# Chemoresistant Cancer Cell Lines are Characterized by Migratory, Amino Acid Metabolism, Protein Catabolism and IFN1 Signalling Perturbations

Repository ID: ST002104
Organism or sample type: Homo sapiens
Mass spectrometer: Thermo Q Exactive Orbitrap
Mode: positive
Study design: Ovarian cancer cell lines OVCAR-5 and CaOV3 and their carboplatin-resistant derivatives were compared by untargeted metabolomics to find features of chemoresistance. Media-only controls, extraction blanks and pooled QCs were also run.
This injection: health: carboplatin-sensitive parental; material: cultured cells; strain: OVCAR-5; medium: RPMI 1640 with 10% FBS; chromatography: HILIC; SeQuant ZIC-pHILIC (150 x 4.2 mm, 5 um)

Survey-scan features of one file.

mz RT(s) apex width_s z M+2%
229.1183 798 6.5e5 8 - -
506.7087 798 6.4e5 18 - -
145.0073 799 9.1e5 8 - -
130.9666 800 3.9e6 77 - -
144.9602 800 1.7e6 10 - -
856.0366 800 6.5e5 9 - -
868.3680 800 6.2e5 7 2 -
188.0556 800 5.8e5 6 - -
236.1501 801 1.2e6 16 - -
176.0918 801 1.2e6 16 - -
254.0691 801 6.5e5 16 - -
830.0414 801 5.9e5 10 - -
351.1584 802 9.2e5 17 - -
131.9618 802 7.7e5 51 - -
341.1014 802 7.4e5 13 - -
85.0284 803 6.6e5 7 - -
105.0741 804 8.7e5 13 - -
472.3768 804 6.5e5 32 - -
144.9354 805 9.8e5 23 - -
272.1340 806 2.1e6 15 - -
144.9667 806 1.7e6 13 - -
212.0678 806 1.1e6 18 - -
146.9997 806 9.8e5 12 - -
255.1075 806 9.1e5 16 - -
332.1470 806 8.7e5 11 - -
151.8616 806 6.2e5 15 - -
232.1905 806 6.0e5 21 - -
117.0661 807 7.4e5 12 - -
227.1875 808 6.8e5 13 - -
244.0790 809 2.9e6 18 - -
488.1775 809 7.9e5 12 - -
145.0065 809 7.8e5 8 - -
212.0623 809 7.0e5 7 - -
235.0808 809 3.2e6 26 - -
212.1121 809 1.4e6 19 - -
292.1027 809 1.3e6 14 - -
274.0923 809 1.2e6 16 - -
249.1573 809 1.2e6 17 - -
229.1182 809 8.1e5 10 - -
190.1189 809 7.6e5 10 - -
